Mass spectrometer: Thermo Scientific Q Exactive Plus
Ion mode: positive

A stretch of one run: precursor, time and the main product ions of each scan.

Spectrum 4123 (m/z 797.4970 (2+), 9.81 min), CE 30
113.0595 = 4, 117.0910 = 10, 124.0807 = 7, 131.0701 = 9,
133.0859 = 100, 134.0889 = 5, 146.0938 = 3, 155.0988 = 5,
175.0969 = 7, 177.1123 = 35, 199.1254 = 5, 207.6388 = 3,
221.1385 = 16, 229.6521 = 9, 239.1493 = 3, 243.1515 = 6,
251.6650 = 10, 265.1641 = 5, 273.6780 = 9, 283.1754 = 6,
295.6909 = 4, 317.7045 = 3, 327.2026 = 3, 397.2444 = 3,
780.4712 = 3, 780.9734 = 4, 788.9846 = 39, 789.4866 = 24,
789.9926 = 8, 797.4983 = 82, 960.5981 = 3, 1004.6196 = 3,
1092.6809 = 3, 1180.7228 = 4, 1224.7584 = 3, 1268.7772 = 4

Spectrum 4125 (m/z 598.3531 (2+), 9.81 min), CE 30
87.0441 = 60, 89.0597 = 93, 90.0631 = 5, 97.4267 = 8,
102.0676 = 9, 103.0389 = 76, 104.0424 = 4, 109.0571 = 6,
117.0544 = 6, 117.0910 = 8, 129.0545 = 5, 131.0704 = 12,
133.0859 = 64, 147.0650 = 16, 159.1018 = 4, 161.0813 = 5,
175.0967 = 10, 177.1122 = 25, 191.0916 = 11, 205.1073 = 16,
221.1392 = 6, 221.6373 = 6, 229.6522 = 4, 235.1173 = 4,
243.6502 = 11, 251.6661 = 5, 258.6556 = 5, 265.6619 = 8,
287.6743 = 7, 566.8444 = 4, 575.8428 = 7, 580.8342 = 20,
581.3407 = 10, 589.8406 = 8, 590.3421 = 6, 598.3544 = 100

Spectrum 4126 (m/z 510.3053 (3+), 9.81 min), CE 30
109.0571 = 10, 113.0599 = 3, 117.0910 = 5, 124.0807 = 17,
129.0545 = 16, 131.0701 = 21, 133.0859 = 100, 134.0892 = 6,
140.0752 = 3, 146.0938 = 11, 153.0833 = 7, 155.0990 = 16,
159.1014 = 3, 164.1045 = 4, 166.6074 = 3, 168.1066 = 7,
175.0969 = 11, 177.1122 = 53, 177.6141 = 4, 178.1151 = 3,
184.1012 = 4, 190.1204 = 4, 191.0918 = 4, 197.1098 = 4,
199.1255 = 22, 206.1147 = 3, 219.1223 = 4, 221.1385 = 28,
221.6400 = 3, 235.1178 = 5, 239.1486 = 4, 243.1514 = 10,
265.1643 = 6, 283.1761 = 7, 327.2008 = 5, 415.2522 = 3

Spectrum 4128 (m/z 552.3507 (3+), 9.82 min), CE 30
117.0910 = 6, 124.0807 = 13, 131.0701 = 9, 133.0859 = 100,
134.0888 = 6, 146.0934 = 6, 155.0991 = 13, 175.0963 = 5,
177.1122 = 51, 199.1253 = 18, 207.6384 = 9, 221.1387 = 30,
221.6401 = 6, 229.6518 = 8, 243.1517 = 12, 251.6644 = 13,
265.1644 = 10, 270.8398 = 4, 273.6782 = 9, 283.1758 = 7,
285.5157 = 5, 295.6912 = 5, 309.1909 = 4, 526.3251 = 7,
526.6597 = 5, 532.3358 = 5, 540.9992 = 7, 541.3387 = 5,
541.6693 = 4, 546.6804 = 7, 547.0079 = 5, 547.3419 = 4,
552.3469 = 4, 679.4171 = 5, 709.4499 = 6, 740.4666 = 4

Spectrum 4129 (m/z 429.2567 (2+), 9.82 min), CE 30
73.0289 = 100, 73.0652 = 1, 74.0321 = 3, 80.0547 = 3,
81.0700 = 1, 87.0442 = 4, 89.0598 = 33, 90.0630 = 1,
102.0674 = 3, 117.0546 = 2, 117.0910 = 2, 124.0807 = 2,
131.0704 = 1, 133.0860 = 17, 134.0893 = 1, 155.0994 = 1,
177.1120 = 6, 199.1247 = 2, 205.1070 = 5, 221.1381 = 3,
221.6369 = 2, 229.6525 = 1, 243.1514 = 2, 243.6508 = 1,
251.6641 = 1, 304.1176 = 3, 340.2047 = 1, 384.2354 = 11,
384.7365 = 5, 392.7487 = 6, 393.2481 = 3, 406.7456 = 2,
429.2527 = 6, 636.3789 = 1, 768.4517 = 1, 840.4781 = 3

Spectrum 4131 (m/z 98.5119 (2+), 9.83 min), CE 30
52.4208 = 7, 53.0392 = 12, 55.0547 = 13, 57.9353 = 21,
60.0646 = 7, 61.0549 = 7, 67.6555 = 8, 67.8417 = 78,
70.0657 = 15, 72.9376 = 14, 74.7941 = 8, 76.6808 = 9,
78.9536 = 7, 79.0543 = 39, 81.0701 = 100, 87.0040 = 33,
87.9390 = 8, 95.3229 = 7, 100.0753 = 8, 113.9637 = 25,
131.9739 = 11

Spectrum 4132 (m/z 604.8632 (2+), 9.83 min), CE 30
87.0441 = 22, 89.0597 = 100, 90.0631 = 3, 102.0676 = 7,
113.0595 = 2, 117.0544 = 4, 117.0908 = 7, 124.0808 = 4,
131.0706 = 5, 133.0858 = 65, 134.0891 = 3, 146.0937 = 2,
155.0987 = 4, 161.0809 = 3, 175.0966 = 4, 177.1121 = 29,
199.1256 = 8, 205.1073 = 12, 207.6388 = 4, 221.1384 = 15,
221.6390 = 3, 229.6513 = 6, 239.1486 = 2, 243.1511 = 6,
243.6503 = 4, 249.1333 = 3, 251.6653 = 4, 265.1645 = 4,
265.6624 = 2, 273.6771 = 3, 283.1741 = 3, 353.2185 = 3,
590.8706 = 3, 856.5121 = 2, 916.5714 = 2, 944.5540 = 2

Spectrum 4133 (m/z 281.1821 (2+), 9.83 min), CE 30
55.0549 = 18, 57.0706 = 21, 57.2302 = 10, 60.0816 = 11,
67.0548 = 14, 67.9464 = 64, 67.9504 = 25, 69.0704 = 100,
80.5005 = 11, 81.0699 = 12, 83.0857 = 54, 85.0287 = 80,
85.3667 = 12, 93.9284 = 11, 95.0855 = 18, 97.4267 = 44,
98.7380 = 11, 109.1009 = 24, 110.0360 = 26, 122.0269 = 46,
137.9927 = 10, 149.0224 = 14, 177.1265 = 11, 193.0495 = 20,
242.0097 = 10, 272.1821 = 15, 279.5505 = 12, 299.0613 = 25,
316.2111 = 97, 340.2477 = 23, 411.4038 = 13, 440.3360 = 17

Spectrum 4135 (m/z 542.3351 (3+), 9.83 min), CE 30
117.0912 = 8, 124.0809 = 12, 129.0548 = 9, 131.0703 = 16,
133.0859 = 100, 134.0890 = 9, 146.0937 = 4, 147.0654 = 13,
153.0836 = 5, 155.0990 = 10, 164.1043 = 4, 175.0970 = 11,
177.1121 = 52, 191.0912 = 7, 199.1248 = 11, 207.6388 = 9,
221.1384 = 27, 221.6406 = 5, 229.6515 = 9, 235.1177 = 5,
236.6413 = 10, 243.1513 = 9, 251.6653 = 8, 258.6549 = 5,
265.1649 = 5, 270.8395 = 5, 273.6780 = 8, 283.1755 = 5,
524.9810 = 12, 525.3170 = 9, 530.6561 = 12, 530.9884 = 10,
531.3253 = 8, 536.6619 = 7, 536.9965 = 6, 542.3362 = 5

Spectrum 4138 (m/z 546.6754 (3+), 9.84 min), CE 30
117.0907 = 7, 124.0806 = 12, 131.0698 = 5, 133.0858 = 100,
134.0890 = 3, 146.0935 = 4, 155.0990 = 9, 164.1045 = 3,
175.0963 = 4, 177.1120 = 49, 199.1253 = 14, 199.6271 = 3,
207.6383 = 7, 221.1384 = 31, 221.6399 = 5, 229.6516 = 10,
239.1487 = 4, 243.1514 = 15, 243.6529 = 3, 251.6645 = 8,
256.1651 = 4, 265.1650 = 10, 273.6768 = 8, 283.1747 = 7,
285.5148 = 5, 295.6901 = 5, 300.1905 = 3, 309.1908 = 5,
327.1998 = 4, 353.2165 = 5, 541.0029 = 3, 679.4174 = 3,
788.9865 = 3, 797.4993 = 6, 797.9977 = 4, 872.5426 = 3

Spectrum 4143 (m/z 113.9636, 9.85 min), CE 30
67.9234 = 100, 67.9275 = 40, 75.1869 = 17, 97.4221 = 42

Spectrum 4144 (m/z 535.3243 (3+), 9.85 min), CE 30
111.0724 = 3, 117.0910 = 6, 124.0806 = 17, 124.5818 = 2,
131.0700 = 7, 133.0858 = 100, 134.0893 = 5, 144.5939 = 2,
146.0936 = 11, 146.5958 = 2, 155.0989 = 21, 155.6005 = 2,
164.1046 = 8, 168.1068 = 6, 175.0962 = 6, 175.6124 = 2,
177.1120 = 64, 177.6137 = 2, 178.1149 = 3, 186.1174 = 2,
190.1199 = 3, 197.6256 = 2, 199.1251 = 25, 199.6267 = 4,
219.1225 = 2, 221.1384 = 26, 221.6398 = 4, 239.1490 = 3,
243.1517 = 9, 243.6531 = 2, 265.1647 = 5, 283.1752 = 7,
309.1924 = 2, 327.2014 = 3, 353.2169 = 2, 371.2274 = 3
